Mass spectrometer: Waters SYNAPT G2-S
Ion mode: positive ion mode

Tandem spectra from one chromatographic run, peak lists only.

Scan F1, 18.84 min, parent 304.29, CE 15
> 20 %	304.29 212.23 91.05
5–20 %	304.30 269.36 245.20 236.73 212.23 194.97 177.61 162.96 158.96 158.23 140.35 133.87 111.32 61.42 54.12

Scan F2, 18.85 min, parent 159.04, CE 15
> 20 %	157.40 152.33 134.14 129.59 118.71 117.00 112.38 100.59 99.73 81.03 77.01 73.94 66.54 62.61 56.17 55.12 54.76 50.73

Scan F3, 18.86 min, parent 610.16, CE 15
> 20 %	356.06 355.06 281.04 266.99 221.08 147.06
5–20 %	610.16 610.15 402.97 402.96 401.97 357.05 326.95 283.04 282.04 281.05 207.03 73.05

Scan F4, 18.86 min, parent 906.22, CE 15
> 20 %	906.22 430.07 429.07 355.06 342.01 341.00 282.04 281.04 266.99 221.08 207.03 147.06 73.05
5–20 %	357.05 356.06 343.00 326.96 281.05

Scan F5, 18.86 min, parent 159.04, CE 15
> 20 %	127.02 117.00 113.00 103.02 98.44 54.17

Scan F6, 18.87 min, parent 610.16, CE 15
> 20 %	610.15 356.06 355.06 281.04 266.99 221.08
5–20 %	403.97 401.96 400.97 357.06 357.05 332.67 326.96 282.05 267.99 222.08 147.06 73.05

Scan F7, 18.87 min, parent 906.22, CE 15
> 20 %	906.21 430.07 429.07 356.06 356.05 355.06 343.01 342.01 341.01 281.04 266.99 221.08 207.03
5–20 %	901.17 357.06 288.20 147.06 99.48

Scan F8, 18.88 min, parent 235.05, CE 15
> 20 %	227.00 225.41 168.03 166.38 164.91 162.66 150.17 136.52 115.73 99.92 89.21 88.71 85.89 73.09 66.06 65.63 59.30 50.22

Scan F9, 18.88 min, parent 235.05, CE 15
> 20 %	218.14 195.97 187.17 185.26 141.50 125.43 125.10 122.95 119.74 107.25

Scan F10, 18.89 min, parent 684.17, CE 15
> 20 %	684.17 429.07 355.06 342.01 341.01 281.04 266.99 221.08 207.03
5–20 %	431.07 430.08 400.97 356.06 325.98 324.98 147.06 115.46 73.05

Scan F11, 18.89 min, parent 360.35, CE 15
> 20 %	360.35 268.29
5–20 %	350.68 315.63 288.12 269.29 221.48 202.23 189.96 175.70 91.23 91.05 56.37
≤ 5 %	264.02 258.12 99.09 93.04 85.06

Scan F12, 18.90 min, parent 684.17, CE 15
> 20 %	429.07 355.06 343.00 342.00 341.01 324.97 281.04 221.08 207.03 147.06
5–20 %	684.16 431.07 430.07 429.06 400.97 356.06 281.05 266.99

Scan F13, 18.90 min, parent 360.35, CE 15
> 20 %	360.35 268.29
5–20 %	360.18 360.16 323.34 310.17 279.13 276.99 269.29 269.28 268.30 267.43 244.29 147.16 91.05
≤ 5 %	302.15 266.82 230.98

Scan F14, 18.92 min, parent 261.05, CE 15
> 20 %	254.33 244.82 200.64 181.65 179.01 164.87 159.44 154.41 133.00 120.02 115.65 109.12 108.99 108.36 105.83 103.28 91.01 73.98

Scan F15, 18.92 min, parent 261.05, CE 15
> 20 %	252.88 250.19 243.04 214.84 200.62 195.19 167.96 165.62 162.98 162.13 148.95 138.05 137.99 109.08 71.20 67.18 67.06 57.03

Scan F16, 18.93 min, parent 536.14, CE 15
> 20 %	283.04 283.03 281.04 147.06
5–20 %	497.93 497.12 439.41 415.02 348.10 341.00 338.72 317.66 296.86 282.04 264.96 248.98 100.54 51.67

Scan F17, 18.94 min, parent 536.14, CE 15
> 20 %	282.04 281.04 207.03 147.06
5–20 %	503.09 467.27 457.06 415.02 402.32 370.94 355.84 354.61 341.00 267.00 265.01 222.08 149.04 148.06

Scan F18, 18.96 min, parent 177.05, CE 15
> 20 %	135.28 131.01 125.73 124.25 122.19 121.10 120.78 117.00 111.99 98.77 86.18 84.48 78.98 75.54 72.75 62.99 60.32 58.21

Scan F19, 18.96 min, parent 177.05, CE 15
> 20 %	166.03 159.04 149.79 136.08 136.01 131.02 117.00 111.02 107.12 105.00 103.02 85.52 85.45 80.38 69.03 62.99 52.49 51.19

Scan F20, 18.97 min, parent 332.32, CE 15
> 20 %	332.32 240.26 91.05
5–20 %	261.05 241.26 219.27 219.01 201.00 190.98 164.96 138.95 122.95
≤ 5 %	328.26 189.00 156.96 99.04 94.23 89.32

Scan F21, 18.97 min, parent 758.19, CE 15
> 20 %	355.06 341.00 282.04 281.04 147.06
5–20 %	758.18 503.08 429.07 415.02 356.06 342.01 341.01 326.95 283.04 266.99 221.08 221.08 207.03

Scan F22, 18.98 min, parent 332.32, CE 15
> 20 %	332.32 240.26 91.05
5–20 %	261.05 241.26 219.01 138.95
≤ 5 %	241.27 219.01 202.98 196.18 177.00 172.97 164.97 159.04 156.96 122.95 62.73

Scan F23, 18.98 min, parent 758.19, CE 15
> 20 %	758.19 503.09 415.02 341.00 282.04 281.04
5–20 %	758.18 505.08 504.09 429.07 355.06 343.00 342.01 221.08 221.07 207.03 147.06 73.05

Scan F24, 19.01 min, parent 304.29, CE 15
> 20 %	304.29 304.28 250.14 248.79 241.13 239.45 212.23 198.18 162.97 149.89 115.53 106.04 103.28 101.08 81.76 77.71 51.52 50.28

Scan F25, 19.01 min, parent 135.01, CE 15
> 20 %	116.77 104.71 99.74 77.19
5–20 %	83.64

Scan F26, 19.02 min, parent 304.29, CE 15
> 20 %	304.30 304.29 212.23 162.82 91.05
5–20 %	281.71 267.01 266.99 251.03 221.93 213.24 213.23 156.96 144.70 138.95 131.01 122.95 70.92

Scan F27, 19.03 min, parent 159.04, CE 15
> 20 %	159.05 156.38 149.14 147.14 143.67 136.57 130.58 121.10 118.32 110.32 92.95 89.98 87.14 80.75 73.70 72.91 54.45 53.18

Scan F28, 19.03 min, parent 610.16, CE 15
> 20 %	357.05 356.06 355.06 281.04 267.99 266.99 221.08
5–20 %	610.15 454.18 402.97 401.97 400.97 400.96 314.83 282.04 265.01 221.08 147.06

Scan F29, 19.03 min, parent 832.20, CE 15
> 20 %	355.06 281.04 266.99 221.08
5–20 %	832.20 430.07 415.02 357.05 356.06 343.01 341.00 326.96 323.52 283.74 282.04 222.08 207.02 147.06

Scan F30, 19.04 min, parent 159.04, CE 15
> 20 %	159.08 159.04 146.09 141.03 118.04 99.36 87.03
